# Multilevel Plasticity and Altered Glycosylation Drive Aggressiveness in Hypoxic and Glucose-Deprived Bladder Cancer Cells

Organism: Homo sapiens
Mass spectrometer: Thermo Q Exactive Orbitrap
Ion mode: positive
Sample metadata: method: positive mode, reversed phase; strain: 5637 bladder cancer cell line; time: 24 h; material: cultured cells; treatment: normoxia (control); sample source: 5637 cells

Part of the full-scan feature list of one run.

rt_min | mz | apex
5.66 | 177.091 | 7.0e4
5.66 | 102.971 | 6.9e4
5.66 | 160.987 | 6.7e4
5.69 | 82.023 | 3.4e5
5.69 | 90.009 | 3.4e5
5.69 | 140.488 | 8.1e4
5.71 | 136.064 | 2.0e5
5.71 | 155.041 | 1.6e5
5.71 | 113.968 | 1.3e5
5.71 | 329.933 | 1.3e5
5.71 | 98.516 | 1.1e5
5.71 | 84.012 | 9.6e4
5.71 | 299.913 | 8.8e4
5.71 | 401.874 | 8.6e4
5.71 | 302.914 | 8.0e4
5.71 | 258.897 | 7.6e4
5.71 | 98.539 | 7.2e4
5.71 | 125.991 | 6.7e4
5.71 | 167.070 | 5.9e4
5.71 | 261.888 | 5.5e4
5.73 | 258.279 | 2.3e5
5.73 | 110.051 | 1.1e5
5.73 | 272.920 | 1.1e5
5.73 | 113.970 | 9.0e4
5.73 | 195.138 | 8.8e4
5.73 | 445.120 | 5.9e4
5.73 | 138.091 | 5.8e4
5.73 | 173.929 | 4.8e4
5.75 | 110.024 | 1.6e5
5.75 | 417.846 | 1.3e5
5.75 | 154.984 | 1.3e5
5.75 | 205.972 | 8.3e4
5.75 | 103.032 | 8.3e4
5.75 | 134.063 | 6.0e4
5.77 | 126.990 | 3.4e5
5.77 | 317.115 | 2.9e5
5.77 | 171.138 | 2.5e5
5.77 | 277.201 | 9.4e4
5.77 | 299.183 | 8.6e4
5.77 | 169.998 | 7.3e4
5.77 | 186.981 | 6.4e4
5.77 | 153.998 | 6.3e4
5.79 | 163.991 | 1.6e5
5.79 | 190.979 | 1.0e5
5.79 | 241.068 | 6.6e4
5.81 | 265.122 | 2.4e5
5.81 | 249.145 | 8.3e4
5.81 | 370.026 | 7.4e4
5.81 | 240.068 | 7.4e4
5.81 | 166.955 | 6.6e4
5.81 | 221.017 | 5.7e4
5.83 | 95.044 | 3.1e5
5.83 | 280.098 | 1.1e5
5.83 | 83.015 | 9.0e4
5.85 | 83.038 | 2.0e5
5.85 | 115.964 | 1.8e5
5.85 | 113.970 | 1.2e5
5.85 | 110.105 | 6.1e4
5.85 | 124.076 | 5.9e4
5.85 | 149.060 | 5.7e4
5.85 | 102.031 | 5.0e4
5.87 | 130.043 | 5.5e4
5.87 | 219.973 | 5.3e4
5.87 | 190.123 | 5.2e4
5.89 | 205.017 | 1.2e5
5.89 | 174.999 | 6.9e4
5.89 | 123.092 | 6.1e4
5.92 | 232.968 | 1.3e5
5.92 | 136.037 | 1.0e5
5.92 | 413.266 | 7.1e4
5.92 | 173.173 | 6.1e4
5.92 | 143.011 | 5.5e4
5.92 | 84.102 | 4.9e4
5.94 | 92.523 | 1.5e5
5.94 | 134.063 | 6.3e4
5.96 | 453.369 | 2.5e5
5.96 | 168.025 | 1.3e5
5.96 | 250.178 | 1.2e5
5.96 | 98.516 | 9.6e4
5.96 | 148.475 | 8.3e4
5.96 | 266.152 | 7.9e4
5.96 | 385.754 | 7.5e4
5.98 | 211.169 | 6.8e4
5.98 | 134.097 | 6.3e4
5.98 | 83.086 | 6.1e4
6.00 | 282.279 | 1.8e5
6.00 | 179.143 | 6.2e4
6.00 | 84.061 | 5.7e4
6.02 | 154.984 | 1.3e5
6.02 | 149.029 | 1.2e5
6.04 | 155.529 | 3.2e5
6.04 | 90.009 | 3.0e5
6.04 | 179.540 | 2.0e5
6.04 | 136.016 | 1.8e5
6.04 | 166.023 | 1.2e5
6.04 | 143.002 | 1.2e5
6.04 | 154.486 | 1.1e5
6.04 | 322.024 | 8.3e4
6.04 | 125.982 | 7.8e4
6.06 | 163.515 | 2.7e5
6.06 | 115.964 | 1.8e5
6.06 | 164.063 | 1.7e5
6.06 | 348.075 | 1.6e5
6.06 | 192.565 | 1.6e5
6.06 | 113.960 | 1.0e5
6.06 | 452.979 | 1.0e5
6.06 | 283.075 | 8.1e4
6.06 | 270.131 | 8.1e4
6.06 | 253.180 | 7.8e4
6.06 | 156.994 | 5.8e4
6.09 | 135.979 | 2.1e5
6.09 | 158.036 | 1.7e5
6.09 | 154.985 | 9.6e4
6.09 | 158.986 | 9.5e4
6.09 | 125.991 | 7.1e4
6.09 | 182.919 | 7.0e4
6.09 | 82.020 | 6.9e4
6.09 | 498.460 | 6.7e4
6.09 | 160.544 | 6.4e4
6.09 | 98.486 | 5.9e4
6.09 | 400.772 | 5.9e4
6.10 | 136.031 | 1.1e5
6.10 | 284.295 | 1.0e5
6.10 | 163.491 | 8.7e4
6.10 | 186.981 | 8.2e4
6.10 | 537.166 | 8.1e4
6.10 | 166.065 | 6.0e4
6.10 | 149.117 | 6.0e4
6.13 | 243.084 | 1.3e5
6.13 | 149.073 | 1.2e5
6.13 | 219.113 | 7.4e4
6.13 | 192.062 | 5.8e4
6.15 | 209.154 | 2.1e5
6.15 | 415.211 | 1.1e5
6.15 | 74.531 | 7.3e4
6.15 | 289.927 | 6.8e4
6.15 | 193.159 | 6.8e4
6.15 | 138.091 | 6.5e4
6.15 | 249.185 | 6.1e4
6.17 | 372.311 | 3.5e5
6.17 | 115.964 | 1.8e5
6.17 | 136.017 | 1.6e5
6.17 | 179.986 | 9.4e4
6.17 | 98.516 | 8.6e4
6.17 | 139.075 | 7.4e4
6.17 | 239.164 | 7.0e4
6.17 | 168.010 | 6.9e4
6.17 | 74.033 | 6.1e4
6.19 | 96.972 | 1.8e5
6.19 | 393.740 | 8.1e4
6.19 | 206.118 | 6.2e4
6.21 | 200.996 | 2.5e5
6.21 | 302.305 | 1.4e5
6.21 | 157.083 | 9.3e4
6.21 | 183.052 | 7.5e4
6.21 | 321.899 | 7.3e4
6.21 | 143.011 | 6.6e4
6.21 | 185.115 | 6.4e4
6.23 | 215.125 | 8.8e4
6.23 | 195.174 | 6.7e4
6.23 | 404.337 | 6.6e4
6.23 | 177.091 | 6.3e4
6.25 | 168.980 | 9.0e4
6.25 | 295.968 | 8.0e4
6.25 | 136.005 | 7.8e4
6.25 | 108.001 | 6.4e4
6.25 | 169.998 | 5.5e4
6.27 | 333.110 | 2.7e5
6.27 | 295.154 | 1.7e5
6.27 | 301.162 | 1.0e5
6.27 | 89.060 | 5.1e4
6.30 | 251.000 | 2.3e5
6.30 | 90.009 | 2.1e5
6.30 | 348.990 | 2.0e5
6.30 | 350.987 | 1.8e5
6.30 | 102.533 | 1.8e5
6.30 | 364.964 | 1.5e5
6.30 | 155.042 | 1.4e5
6.30 | 98.985 | 1.3e5
6.30 | 113.997 | 1.2e5
6.30 | 366.961 | 1.0e5
6.30 | 162.974 | 5.7e4
6.32 | 252.997 | 1.5e5
6.32 | 138.028 | 1.2e5
6.32 | 127.982 | 7.2e4
6.32 | 102.038 | 6.7e4
6.32 | 125.991 | 6.2e4
6.34 | 255.195 | 8.4e4
6.34 | 219.973 | 6.0e4
6.36 | 81.054 | 6.3e4
6.36 | 153.998 | 6.2e4
6.36 | 109.076 | 5.9e4
6.36 | 164.115 | 5.3e4
6.36 | 90.504 | 5.2e4
6.38 | 152.036 | 2.7e5
6.38 | 98.516 | 9.2e4
6.38 | 183.138 | 5.3e4
6.40 | 214.918 | 2.3e5
6.40 | 110.023 | 2.3e5
6.40 | 171.006 | 1.7e5
